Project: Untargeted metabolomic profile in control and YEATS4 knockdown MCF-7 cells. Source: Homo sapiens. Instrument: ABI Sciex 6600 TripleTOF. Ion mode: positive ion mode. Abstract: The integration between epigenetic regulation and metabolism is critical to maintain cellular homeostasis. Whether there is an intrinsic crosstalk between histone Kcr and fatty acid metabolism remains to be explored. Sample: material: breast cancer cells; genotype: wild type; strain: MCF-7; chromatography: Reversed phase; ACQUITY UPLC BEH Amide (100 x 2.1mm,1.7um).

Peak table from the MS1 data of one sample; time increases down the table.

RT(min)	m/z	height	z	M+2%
5.05	972.624	1.8e3	-	-
5.05	874.639	1.7e3	-	-
5.05	870.676	1.6e3	-	-
5.05	906.647	1.5e3	-	-
5.05	1068.618	1.5e3	-	-
5.05	580.720	1.4e3	-	-
5.05	636.750	1.4e3	-	-
5.05	1010.576	1.3e3	1	-
5.05	848.605	1.3e3	-	-
5.05	762.653	1.3e3	-	-
5.05	565.700	1.3e3	-	-
5.05	694.675	1.3e3	-	-
5.05	644.699	1.2e3	-	-
5.05	640.725	1.2e3	-	-
5.05	1170.564	1.2e3	-	-
5.05	1072.578	1.2e3	-	-
5.06	274.861	1.2e4	-	-
5.06	568.806	1.1e4	1	-
5.06	472.806	1.1e4	1	-
5.06	570.785	1.0e4	1	-
5.06	428.812	1.0e4	1	38
5.06	292.893	9.8e3	-	-
5.06	194.004	9.0e3	-	-
5.06	572.768	9.0e3	1	-
5.06	180.877	7.5e3	-	-
5.06	392.921	7.2e3	1	23
5.06	574.745	7.0e3	1	-
5.06	194.911	6.4e3	-	-
5.06	510.761	6.3e3	-	-
5.06	672.728	5.6e3	1	-
5.06	668.766	5.5e3	-	-
5.06	608.744	5.3e3	-	-
5.06	512.742	5.3e3	1	-
5.06	526.794	5.1e3	-	-
5.06	610.725	5.0e3	-	-
5.06	670.749	4.9e3	-	-
5.06	612.706	4.8e3	1	-
5.06	810.654	4.6e3	-	-
5.06	710.690	4.2e3	-	-
5.06	486.854	4.2e3	-	-
5.06	768.731	4.0e3	-	-
5.06	808.673	4.0e3	-	-
5.06	708.708	4.0e3	-	-
5.06	666.786	3.7e3	-	-
5.06	712.675	3.4e3	-	-
5.06	772.695	3.2e3	1	-
5.06	766.750	2.9e3	-	-
5.06	584.836	2.8e3	-	-
5.06	225.977	2.8e3	-	-
5.06	432.857	2.7e3	-	-
5.06	289.969	2.7e3	-	-
5.06	626.850	2.7e3	-	-
5.06	624.774	2.6e3	-	-
5.06	706.725	2.5e3	-	-
5.06	387.953	2.4e3	-	-
5.06	908.631	2.3e3	1	-
5.06	1006.619	2.2e3	-	-
5.06	630.809	2.2e3	-	-
5.06	966.675	2.2e3	-	-
5.06	968.657	2.1e3	-	-
5.06	811.644	2.1e3	-	-
5.06	628.824	2.0e3	-	-
5.06	468.748	2.0e3	-	-
5.06	611.716	2.0e3	-	-
5.06	1066.638	1.9e3	-	-
5.06	218.951	1.9e3	-	-
5.06	866.719	1.8e3	-	-
5.06	1008.597	1.8e3	-	-
5.06	650.673	1.8e3	-	-
5.06	868.700	1.8e3	-	-
5.06	238.921	1.8e3	-	-
5.06	278.962	1.8e3	-	-
5.06	336.902	1.7e3	-	-
5.06	750.634	1.7e3	-	-
5.06	872.654	1.7e3	1	-
5.06	634.772	1.7e3	-	-
5.06	870.667	1.6e3	-	-
5.06	663.682	1.6e3	-	-
5.06	809.663	1.6e3	-	-
5.06	533.703	1.6e3	-	-
5.06	1070.606	1.6e3	-	-
5.06	796.623	1.5e3	-	-
5.06	652.644	1.5e3	1	65
5.06	1012.562	1.5e3	1	-
5.06	680.679	1.5e3	-	-
5.06	904.665	1.4e3	-	-
5.06	693.695	1.4e3	-	-
5.06	156.047	1.4e3	-	-
5.06	711.683	1.4e3	-	-
5.06	804.705	1.3e3	-	-
5.06	761.660	1.3e3	-	-
5.06	743.673	1.3e3	-	-
5.06	760.672	1.3e3	-	-
5.06	764.766	1.3e3	-	-
5.06	643.713	1.3e3	-	-
5.06	594.717	1.3e3	-	-
5.06	295.959	1.2e3	-	-
5.06	388.875	1.2e3	-	-
5.06	793.652	1.2e3	-	-
5.06	196.002	1.2e3	-	-
5.06	713.659	1.2e3	-	-
5.06	1106.574	1.2e3	-	-
5.06	843.636	1.2e3	-	-
5.07	96.930	5.4e3	-	-
5.07	674.709	4.8e3	1	-
5.07	693.302	4.0e3	-	-
5.07	812.637	3.8e3	-	-
5.07	350.909	3.8e3	-	-
5.07	774.676	3.5e3	-	-
5.07	550.698	2.7e3	-	-
5.07	566.729	2.4e3	-	-
5.07	806.685	2.3e3	-	-
5.07	912.593	2.0e3	1	-
5.07	695.670	1.6e3	-	-
5.07	664.670	1.6e3	-	-
5.07	748.645	1.6e3	-	-
5.07	318.796	1.6e3	-	-
5.07	752.610	1.6e3	-	-
5.07	632.790	1.4e3	-	-
5.07	662.698	1.4e3	-	-
5.07	534.699	1.4e3	1	-
5.07	740.693	1.2e3	-	-
5.07	583.685	1.2e3	-	-
5.07	850.593	1.2e3	-	-
5.08	414.760	1.0e4	-	-
5.08	376.802	9.8e3	1	35
5.08	276.842	9.3e3	-	-
5.08	452.718	4.1e3	-	-
5.08	614.683	3.8e3	-	-
5.08	516.718	3.6e3	-	-
5.08	814.617	3.4e3	-	-
5.08	714.648	3.3e3	1	54
5.08	778.644	2.7e3	1	39
5.08	655.344	2.5e3	-	-
5.08	616.678	2.3e3	-	-
5.08	454.715	2.1e3	-	-
5.08	746.646	2.1e3	-	-
5.08	646.682	2.0e3	1	-
5.08	645.684	1.9e3	-	-
5.08	595.705	1.8e3	-	-
5.08	638.729	1.8e3	-	-
5.08	845.613	1.6e3	-	-
5.08	846.610	1.5e3	1	-
5.08	564.705	1.5e3	-	-
5.08	796.632	1.5e3	-	-
5.08	565.705	1.4e3	-	-
5.08	895.601	1.3e3	-	-
5.08	1074.564	1.3e3	1	-
5.08	597.703	1.2e3	1	-
5.08	948.569	1.2e3	-	-
5.08	916.570	1.2e3	-	-
5.08	1112.523	1.2e3	-	-
5.08	545.727	1.2e3	-	-
5.09	576.725	9.7e3	-	-
5.09	514.720	7.3e3	-	-
5.09	578.722	5.9e3	-	-
5.09	370.768	5.5e3	-	-
5.09	416.758	5.3e3	-	-
5.09	617.385	2.2e3	1	-
5.09	777.650	1.9e3	-	-
5.09	596.701	1.9e3	-	-
5.09	696.664	1.7e3	-	-
5.09	677.691	1.6e3	-	-
5.09	878.606	1.5e3	-	-
5.09	665.664	1.5e3	-	-
5.09	727.665	1.5e3	-	-
5.09	252.928	1.5e3	-	-
5.09	86.910	1.5e3	-	-
5.09	1076.540	1.5e3	-	-
5.09	745.648	1.4e3	-	-
5.09	896.591	1.4e3	-	-
5.09	827.627	1.3e3	1	-
5.09	815.607	1.2e3	-	-
5.11	84.913	3.7e3	-	-
5.13	928.360	1.7e3	1	29
5.13	173.097	1.7e3	-	-
5.13	317.127	1.5e3	-	-
5.14	218.147	7.2e3	1	-
5.14	192.108	1.6e3	-	-
5.15	168.082	5.0e3	-	-
5.15	228.106	2.5e3	-	-
5.17	204.130	6.0e3	-	-
5.17	555.095	2.7e3	-	-
5.17	95.063	2.5e3	-	-
5.17	517.139	1.5e3	-	-
5.18	516.335	4.8e3	1	-
5.18	296.075	2.3e3	-	-
5.18	166.091	1.9e3	-	-
5.18	143.086	1.4e3	-	-
5.18	267.119	1.3e3	-	-
5.18	144.070	1.3e3	-	-
5.19	102.094	5.8e3	1	-
5.19	248.159	3.3e3	1	-
5.19	258.117	2.7e3	-	-
5.19	76.041	2.2e3	-	-
5.19	100.042	1.2e3	-	-
5.20	217.126	9.7e3	-	-
5.23	144.106	6.9e3	1	-
5.23	449.233	2.2e3	1	-
5.25	288.214	2.2e3	-	-
5.26	182.087	4.0e3	1	-
5.26	140.006	3.5e3	-	-
5.28	207.105	1.8e3	-	-
5.28	121.109	1.4e3	-	-
5.29	1032.412	1.5e3	1	-
5.30	988.515	8.4e3	1	14
5.30	205.093	3.8e3	-	-
5.30	165.060	3.0e3	-	-
5.30	217.115	1.9e3	-	-
5.30	494.759	1.8e3	2	-
5.30	345.029	1.5e3	-	-
5.30	1026.472	1.3e3	1	-
5.30	130.090	1.2e3	-	-
5.31	150.062	3.0e3	-	-
5.31	152.075	2.0e3	1	-
5.31	129.069	2.0e3	-	-
5.31	353.949	1.9e3	-	-
5.31	169.139	1.5e3	-	-
5.31	408.212	1.2e3	-	-
5.31	237.205	1.2e3	-	-
5.33	149.028	6.2e3	-	-
5.33	148.047	5.6e3	-	-
5.33	241.163	5.5e3	1	-
5.33	250.996	4.9e3	-	-
5.33	133.036	2.4e3	-	-
5.33	71.954	2.3e3	-	-
5.33	826.834	1.3e3	2	-
5.33	147.084	1.2e3	-	-
5.34	136.066	1.1e4	1	-
5.34	289.060	6.4e3	1	-
5.34	123.059	4.6e3	-	-
5.34	305.136	4.2e3	-	-
5.34	327.018	2.0e3	-	-
5.34	722.800	1.7e3	2	-
5.34	807.856	1.6e3	2	-
5.34	378.147	1.5e3	-	-
5.34	489.256	1.3e3	1	-
5.34	146.086	1.2e3	-	-
5.35	259.150	5.2e3	-	-
5.35	375.113	3.1e3	1	-
5.35	160.102	2.2e3	-	-
5.35	936.495	1.6e3	1	-
5.35	1004.381	1.5e3	-	-
5.35	257.133	1.2e3	-	-
5.37	502.126	1.0e4	1	10
5.37	184.079	8.0e3	1	-
5.37	245.159	5.3e3	1	-
5.37	92.019	4.4e3	-	-
5.37	234.142	3.1e3	-	-
5.37	558.095	2.8e3	1	-
5.37	386.128	2.7e3	-	-
5.37	248.133	2.2e3	-	-
5.37	587.217	2.0e3	2	-
5.37	446.153	2.0e3	1	-
5.37	161.096	1.9e3	-	-
5.37	144.070	1.6e3	-	-
5.37	369.226	1.5e3	1	-
5.37	151.139	1.3e3	-	-
5.37	222.037	1.3e3	-	-
5.37	225.071	1.2e3	-	-
5.38	68.052	9.8e3	-	-
5.38	175.124	8.0e3	-	-
5.38	156.082	5.0e3	-	-
5.38	481.188	1.8e3	1	-
5.38	213.130	1.7e3	-	-
5.38	198.095	1.6e3	-	-
5.39	217.057	9.3e3	-	-
5.39	188.029	4.6e3	-	-
5.39	128.006	3.2e3	-	-
5.39	443.231	2.8e3	-	-
5.39	155.087	2.3e3	-	-
5.39	227.123	2.0e3	-	-
5.39	169.034	1.7e3	-	-
5.41	143.122	1.9e3	-	-
5.41	239.039	1.2e3	-	-
5.42	402.177	1.3e3	-	-
5.43	301.113	9.7e3	-	-
5.43	131.683	9.3e3	-	-
5.43	285.138	8.7e3	-	-
5.43	432.185	7.8e3	1	-
5.43	825.413	7.1e3	1	-
5.43	525.302	6.6e3	-	-
5.43	563.263	5.8e3	1	-
5.43	215.146	4.5e3	1	-
5.43	152.027	4.0e3	-	-
5.43	249.165	3.3e3	-	-
5.43	330.153	3.3e3	-	-
5.43	178.092	2.8e3	-	-
5.43	87.058	2.1e3	-	-
5.43	102.935	2.0e3	-	-
5.43	313.125	1.7e3	-	-
5.43	809.443	1.7e3	-	-
5.44	136.052	9.4e3	1	-
5.44	115.053	6.7e3	-	-
5.44	212.041	6.3e3	-	-
5.44	416.214	5.3e3	-	-
5.44	285.024	5.2e3	-	-
5.44	694.338	4.2e3	1	-
5.44	269.050	4.0e3	-	-
5.44	454.170	3.4e3	-	-
5.44	547.280	3.2e3	-	-
5.44	207.995	3.2e3	-	-
5.44	208.176	3.0e3	1	-
5.44	192.021	3.0e3	-	-
5.44	339.070	2.4e3	-	-
5.44	92.062	1.2e3	-	-
5.45	83.012	2.9e3	-	-
5.45	217.114	2.1e3	-	-
5.45	513.146	2.0e3	-	-
5.45	295.113	1.9e3	-	-
5.45	82.054	1.6e3	-	-
5.46	91.061	5.0e3	-	-
5.46	204.132	2.2e3	-	-
5.47	172.036	1.6e3	-	-
5.47	391.300	1.4e3	-	-
5.47	144.106	1.3e3	-	-
5.47	242.164	1.2e3	-	-
5.48	233.052	9.5e3	-	-
5.48	174.013	5.2e3	-	-
5.48	158.122	5.0e3	-	-
5.48	315.037	3.0e3	-	-
5.48	274.102	2.9e3	-	-
5.48	338.195	2.8e3	-	-
5.48	279.169	2.7e3	-	-
5.48	658.438	1.4e3	-	-
5.49	84.046	1.2e4	-	-
5.49	184.079	1.0e4	-	-
5.49	299.063	8.3e3	-	-
5.49	116.074	8.0e3	-	-
5.49	147.081	7.1e3	-	-
5.49	175.125	6.9e3	-	-
5.49	70.067	6.0e3	-	-
5.49	156.082	5.2e3	-	-
5.49	456.085	3.3e3	-	-
5.49	130.054	3.2e3	-	-
5.49	255.037	2.5e3	-	-
5.49	399.160	2.1e3	-	-
5.50	210.093	6.8e3	-	-
5.50	180.009	5.7e3	-	-
5.50	321.055	5.7e3	-	-
5.50	211.113	4.3e3	-	-
5.50	110.074	3.3e3	-	-
5.52	230.195	4.1e3	-	-
5.53	291.986	9.9e3	-	-
5.53	141.989	9.0e3	-	-
5.53	373.993	8.2e3	-	-
5.53	223.996	6.7e3	-	-
5.54	246.042	1.1e4	-	-
5.54	256.023	7.5e3	-	-
5.54	325.147	5.9e3	-	-
5.54	455.999	4.6e3	-	-
5.54	361.991	3.8e3	-	-
5.54	279.986	3.2e3	-	-
5.54	518.002	2.8e3	-	-
5.54	538.007	2.3e3	-	-
5.56	321.999	9.2e3	-	-
5.56	410.055	8.1e3	-	-
5.56	200.076	7.3e3	-	-
5.56	404.006	6.9e3	-	-
5.56	62.983	6.8e3	-	-
5.56	620.014	2.2e3	-	-
5.56	392.007	1.8e3	-	-
5.57	574.069	1.3e4	1	-
5.57	492.061	1.2e4	-	-
5.57	266.107	9.6e3	-	-
5.57	656.076	7.4e3	-	-
5.57	486.012	7.0e3	-	-
5.57	430.120	6.0e3	-	-
5.57	738.081	5.9e3	-	-
5.57	669.425	3.2e3	2	-
5.57	380.042	3.1e3	-	-
5.57	481.445	2.9e3	-	-
5.57	577.468	2.2e3	-	-
5.57	710.421	2.2e3	2	-
5.58	996.951	1.2e4	-	-
5.58	656.943	1.2e4	-	-
5.58	744.009	1.2e4	-	-
5.58	697.945	1.1e4	1	-
5.58	738.948	1.1e4	2	-
5.58	468.965	1.1e4	-	-
5.58	779.952	1.1e4	1	-
5.58	837.996	1.1e4	-	-
5.58	544.055	1.1e4	1	-
5.58	796.993	1.0e4	2	-
5.58	732.031	1.0e4	1	-
5.58	492.928	1.0e4	-	-
5.58	391.008	1.0e4	-	-
5.58	609.017	1.0e4	2	-
5.58	527.009	1.0e4	2	-
5.58	1078.957	9.8e3	1	-
5.58	704.983	9.8e3	1	-
5.58	861.958	9.6e3	1	-
5.58	820.957	9.4e3	-	-
5.58	742.999	9.4e3	-	-
5.58	691.023	9.0e3	-	-
5.58	849.979	8.7e3	2	-
5.58	1137.002	8.6e3	1	35
5.58	951.005	8.3e3	-	-
5.58	539.491	8.2e3	-	-
5.58	462.049	8.2e3	-	-
